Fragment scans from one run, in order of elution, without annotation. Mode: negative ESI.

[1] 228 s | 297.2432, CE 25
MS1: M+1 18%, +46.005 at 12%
227.035,12%
297.243,100%

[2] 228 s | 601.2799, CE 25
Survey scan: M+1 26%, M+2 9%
110.940,11%
117.995,9%
226.872,10%
226.895,23%
301.224,18%
465.304,100%
507.293,14%
533.292,22%

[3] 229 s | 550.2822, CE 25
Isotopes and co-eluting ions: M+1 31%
76.941,5%
83.929,5%
107.853,5%
227.950,9%
301.225,9%
465.304,100%
466.311,6%
500.137,5%
545.233,5%
550.283,70%

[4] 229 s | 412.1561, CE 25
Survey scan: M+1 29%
99.925,100%
110.937,49%
115.920,79%
271.844,44%
301.230,48%
367.155,98%
403.245,43%
409.241,43%

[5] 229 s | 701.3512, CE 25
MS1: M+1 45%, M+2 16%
99.925,3%
100.933,11%
115.920,100%
116.928,2%
158.975,94%

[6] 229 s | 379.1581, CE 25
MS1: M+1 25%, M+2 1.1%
99.925,20%
100.933,2%
115.920,11%
116.927,28%
146.960,1%
174.955,13%
227.823,1%
242.943,3%
317.157,2%
322.085,1%
335.167,2%
349.148,1%
361.147,2%
367.158,2%
375.127,4%
379.158,100%

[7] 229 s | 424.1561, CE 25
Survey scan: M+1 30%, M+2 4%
97.928,6%
99.925,91%
100.933,8%
110.942,7%
115.920,85%
116.927,16%
118.899,20%
144.923,35%
312.137,7%
379.158,100%
393.806,8%
415.501,6%

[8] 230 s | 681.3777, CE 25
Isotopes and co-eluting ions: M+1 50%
112.985,100%
116.135,4%
121.122,4%
212.073,4%
227.231,11%
301.221,8%
465.301,4%
484.524,4%
498.970,4%
631.076,4%

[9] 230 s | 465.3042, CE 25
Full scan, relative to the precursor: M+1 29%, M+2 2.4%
96.959,5%
465.304,100%

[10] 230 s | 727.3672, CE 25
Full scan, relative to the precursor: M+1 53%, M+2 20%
100.933,9%
115.920,100%
116.927,2%
158.975,96%

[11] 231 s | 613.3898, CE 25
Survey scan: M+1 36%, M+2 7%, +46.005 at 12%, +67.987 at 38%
146.081,10%
173.178,6%
217.121,5%
226.781,8%
226.806,10%
243.769,5%
259.114,7%
277.123,100%
301.209,9%
301.241,6%
307.266,15%
409.204,6%

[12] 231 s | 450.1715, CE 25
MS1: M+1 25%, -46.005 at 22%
99.925,92%
115.920,99%
144.923,46%
168.054,23%
229.281,28%
321.077,17%
405.172,100%

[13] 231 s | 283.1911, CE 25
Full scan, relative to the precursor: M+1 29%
221.191,15%
227.197,28%
265.180,17%
283.193,100%

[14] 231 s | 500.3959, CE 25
82.867,16%
98.913,17%
110.936,19%
301.205,28%
301.235,25%
303.232,100%
311.297,42%
396.989,20%

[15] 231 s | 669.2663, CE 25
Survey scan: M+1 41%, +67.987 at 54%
126.904,49%
256.779,9%
465.304,100%
533.290,35%

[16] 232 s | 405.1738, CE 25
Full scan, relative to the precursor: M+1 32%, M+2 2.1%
99.925,33%
110.935,2%
114.964,1%
115.920,18%
116.927,30%
131.899,2%
156.860,2%
207.922,1%
222.055,2%
276.049,2%
286.848,2%
294.057,3%
301.207,2%
301.238,3%
361.180,2%
369.147,2%
387.161,3%
401.143,10%
405.173,100%

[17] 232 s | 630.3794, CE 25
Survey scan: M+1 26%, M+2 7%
96.042,56%
142.113,60%
230.233,100%
492.198,66%

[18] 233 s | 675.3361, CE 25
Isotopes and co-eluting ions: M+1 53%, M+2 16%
110.937,12%
115.920,93%
158.975,100%
301.232,39%
493.117,13%

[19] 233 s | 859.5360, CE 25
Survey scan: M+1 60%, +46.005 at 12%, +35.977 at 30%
171.010,7%
197.223,7%
207.820,8%
221.117,10%
226.808,8%
226.830,19%
277.181,23%
301.207,17%
301.240,10%
333.170,12%
389.232,13%
491.130,10%
551.342,41%
607.392,14%
641.370,14%
859.537,100%

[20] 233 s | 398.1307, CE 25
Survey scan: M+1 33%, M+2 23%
115.920,24%
118.899,66%
153.882,14%
362.153,30%
398.132,100%

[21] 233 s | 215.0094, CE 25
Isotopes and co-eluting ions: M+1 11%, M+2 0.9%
214.960,1%
215.009,100%
215.049,1%
215.058,1%
215.128,1%

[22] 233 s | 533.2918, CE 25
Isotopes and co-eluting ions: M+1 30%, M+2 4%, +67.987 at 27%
96.959,2%
465.304,100%
465.381,3%
533.295,6%

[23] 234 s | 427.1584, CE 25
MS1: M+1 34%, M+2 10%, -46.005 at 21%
90.118,13%
99.925,53%
115.920,100%
116.927,31%
226.743,41%
255.234,35%
301.207,28%
427.158,56%

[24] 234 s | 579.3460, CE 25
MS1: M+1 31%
96.908,14%
110.943,14%
146.083,19%
154.154,19%
277.122,100%
301.221,19%
319.264,46%
510.752,16%
519.002,16%

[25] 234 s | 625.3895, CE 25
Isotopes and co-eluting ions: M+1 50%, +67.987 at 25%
79.067,42%
88.038,43%
139.873,44%
187.903,55%
224.974,56%
247.094,49%
301.213,100%
583.136,54%

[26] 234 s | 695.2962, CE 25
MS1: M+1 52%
87.055,11%
96.927,11%
112.985,12%
126.904,100%
251.981,14%
301.212,33%
482.897,13%

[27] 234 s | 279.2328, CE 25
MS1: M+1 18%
105.083,1%
279.233,100%

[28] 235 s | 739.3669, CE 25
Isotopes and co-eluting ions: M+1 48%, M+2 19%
97.037,5%
110.952,7%
115.920,100%
158.974,89%
275.942,7%
279.916,7%
388.110,6%
407.669,6%
508.810,5%
713.582,6%

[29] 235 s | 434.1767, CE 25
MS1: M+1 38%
181.696,45%
216.710,48%
242.334,54%
301.206,84%
301.239,100%
404.163,61%

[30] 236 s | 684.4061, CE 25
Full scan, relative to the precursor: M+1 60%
81.045,16%
99.925,21%
112.984,22%
269.129,15%
301.218,46%
379.157,100%
405.173,69%
480.315,21%

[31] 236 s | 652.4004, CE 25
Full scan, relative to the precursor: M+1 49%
94.131,49%
277.125,100%
301.209,47%
465.306,86%
578.631,57%

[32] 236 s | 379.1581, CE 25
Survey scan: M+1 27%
93.892,1%
99.925,20%
100.933,1%
107.119,1%
115.920,12%
116.928,27%
117.936,1%
143.843,1%
146.961,1%
174.955,17%
198.244,1%
227.823,2%
242.943,3%
266.024,1%
301.218,1%
317.158,1%
335.168,2%
349.149,1%
361.149,2%
367.160,2%
375.125,4%
379.158,100%

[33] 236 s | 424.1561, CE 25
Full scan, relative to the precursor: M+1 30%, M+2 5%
99.925,96%
100.896,9%
109.108,8%
115.920,80%
116.927,22%
118.899,12%
144.922,41%
301.219,26%
379.157,100%
417.437,8%

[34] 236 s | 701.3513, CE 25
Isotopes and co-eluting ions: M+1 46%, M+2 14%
100.933,6%
115.920,100%
144.905,4%
158.975,84%
301.223,6%

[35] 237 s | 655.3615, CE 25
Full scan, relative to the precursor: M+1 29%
87.656,11%
100.042,9%
102.488,11%
104.145,12%
112.985,100%
115.920,12%
185.368,10%
230.320,14%
256.414,10%
372.645,10%

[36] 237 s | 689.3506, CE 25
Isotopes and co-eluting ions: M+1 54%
78.673,14%
92.394,15%
115.920,100%
158.974,68%
231.394,14%
231.417,18%

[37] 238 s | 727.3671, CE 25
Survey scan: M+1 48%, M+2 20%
100.933,7%
115.920,100%
158.975,89%
301.235,2%

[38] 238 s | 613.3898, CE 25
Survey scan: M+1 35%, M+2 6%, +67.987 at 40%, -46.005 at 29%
115.917,7%
164.124,9%
206.094,8%
217.118,11%
226.781,23%
226.804,9%
277.123,100%
301.208,12%
301.239,10%
307.265,12%
328.239,9%
407.240,9%

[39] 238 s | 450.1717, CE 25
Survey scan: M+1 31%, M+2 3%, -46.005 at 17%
99.925,96%
100.932,22%
115.920,100%
118.899,19%
144.910,16%
144.923,44%
168.054,25%
301.231,34%
314.147,16%
405.173,83%
424.069,16%

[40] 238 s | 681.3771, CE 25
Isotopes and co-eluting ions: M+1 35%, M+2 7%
110.947,5%
112.985,100%
157.981,4%
176.018,4%
189.064,4%
200.897,5%
227.994,9%
301.227,7%
564.872,5%
633.978,4%

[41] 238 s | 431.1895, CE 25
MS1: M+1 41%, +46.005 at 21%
99.925,61%
100.933,3%
115.920,25%
116.927,35%
158.976,3%
225.162,3%
229.273,4%
280.036,3%
281.048,7%
294.053,4%
320.071,4%
341.834,2%
368.918,2%
387.200,3%
413.179,3%
427.159,14%
431.189,100%

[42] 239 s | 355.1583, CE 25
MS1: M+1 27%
99.925,8%
116.928,19%
118.912,4%
147.883,4%
162.156,4%
271.288,4%
278.731,4%
339.029,4%
355.158,100%

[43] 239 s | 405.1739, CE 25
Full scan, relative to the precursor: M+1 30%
99.925,41%
100.933,4%
110.946,1%
115.920,29%
116.927,29%
125.020,1%
127.957,1%
142.943,1%
171.945,2%
187.994,1%
212.985,2%
222.003,1%
238.067,1%
242.995,2%
252.010,2%
296.151,1%
301.215,3%
361.183,3%
387.165,8%
401.143,5%
405.174,100%

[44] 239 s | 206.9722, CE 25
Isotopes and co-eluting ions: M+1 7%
110.952,4%
115.158,3%
118.992,17%
121.028,4%
162.893,4%
162.982,100%
163.004,4%
163.039,3%
163.075,5%
163.112,8%
206.972,54%

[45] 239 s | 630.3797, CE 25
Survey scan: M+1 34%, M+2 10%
110.942,42%
168.065,41%
301.234,100%
317.348,38%
320.153,42%
441.954,36%

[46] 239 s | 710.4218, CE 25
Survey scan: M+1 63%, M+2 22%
99.924,19%
110.948,10%
115.919,26%
116.927,19%
144.909,10%
164.138,9%
226.793,17%
226.819,21%
301.211,19%
301.243,12%
347.346,10%
379.158,100%
399.082,10%
405.173,64%
408.917,9%
431.190,68%
499.137,11%
505.940,10%

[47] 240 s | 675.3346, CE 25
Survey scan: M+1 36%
115.920,100%
158.975,82%
253.208,24%
274.179,21%
301.208,42%
301.241,28%
589.550,20%
619.932,21%

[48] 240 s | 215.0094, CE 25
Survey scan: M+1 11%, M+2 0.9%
214.960,1%
215.009,100%
215.048,1%
215.058,1%
215.128,1%

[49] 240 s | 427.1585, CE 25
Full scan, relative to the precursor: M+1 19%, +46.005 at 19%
97.930,100%
99.925,55%
109.129,16%
113.925,46%
114.933,67%
115.920,77%
116.928,39%
319.912,17%
425.160,17%

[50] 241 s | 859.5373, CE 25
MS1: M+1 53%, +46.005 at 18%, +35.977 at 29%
117.913,12%
221.118,17%
277.181,19%
301.221,38%
433.929,12%
551.339,26%
859.534,100%

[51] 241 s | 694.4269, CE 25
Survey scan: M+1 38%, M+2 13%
99.925,32%
112.984,24%
164.093,18%
301.225,22%
362.156,46%
414.189,28%
657.779,22%
694.424,100%

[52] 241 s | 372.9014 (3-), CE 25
77.122,11%
89.105,11%
92.446,11%
103.741,11%
153.301,11%
174.956,70%
227.507,22%
229.071,14%
301.230,13%
304.913,100%
305.250,26%

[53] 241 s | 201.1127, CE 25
99.925,11%
110.940,5%
111.079,4%
112.939,6%
139.076,8%
139.112,30%
157.086,12%
158.892,6%
183.065,9%
183.101,16%
201.113,100%

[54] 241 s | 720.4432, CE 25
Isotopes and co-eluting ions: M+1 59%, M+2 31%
99.925,29%
123.864,24%
189.183,23%
209.907,24%
211.264,22%
388.173,31%
552.224,24%
720.446,100%

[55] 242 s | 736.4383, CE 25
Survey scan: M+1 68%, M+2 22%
77.089,7%
99.925,33%
109.118,9%
115.919,18%
116.927,21%
230.771,9%
318.944,6%
337.259,7%
405.174,100%
419.150,9%
431.188,81%

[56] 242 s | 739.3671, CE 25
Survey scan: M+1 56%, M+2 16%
76.928,7%
100.933,10%
115.920,100%
158.974,83%
168.061,10%
228.988,11%
258.940,8%
301.223,13%
320.964,8%
490.085,9%
650.257,10%

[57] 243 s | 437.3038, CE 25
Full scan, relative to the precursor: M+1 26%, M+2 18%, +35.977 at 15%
110.951,63%
164.926,100%
174.955,69%
236.073,47%
301.206,94%
301.237,59%

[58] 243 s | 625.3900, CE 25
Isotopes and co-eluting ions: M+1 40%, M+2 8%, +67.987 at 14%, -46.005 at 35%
248.145,68%
250.124,64%
277.122,100%
284.716,57%
301.221,86%
354.837,66%
597.793,66%

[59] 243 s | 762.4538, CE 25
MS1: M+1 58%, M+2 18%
99.925,19%
115.920,10%
116.927,11%
227.829,3%
281.049,3%
294.057,3%
320.072,2%
427.160,7%
431.189,100%
445.168,8%

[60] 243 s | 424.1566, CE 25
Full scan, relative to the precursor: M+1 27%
89.027,13%
99.925,75%
115.920,100%
116.928,28%
144.922,32%
301.226,44%
379.160,94%

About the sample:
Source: Mus musculus
Mass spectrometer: Thermo Q Exactive Plus Orbitrap
Study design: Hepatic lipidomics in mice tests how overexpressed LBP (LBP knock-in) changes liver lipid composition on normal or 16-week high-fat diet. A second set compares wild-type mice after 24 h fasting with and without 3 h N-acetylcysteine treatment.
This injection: time: 3 h NAC; material: liver; genotype: wild type; treatment: 24 h fasting then N-acetylcysteine; method: negative mode, reversed phase C18
Dataset: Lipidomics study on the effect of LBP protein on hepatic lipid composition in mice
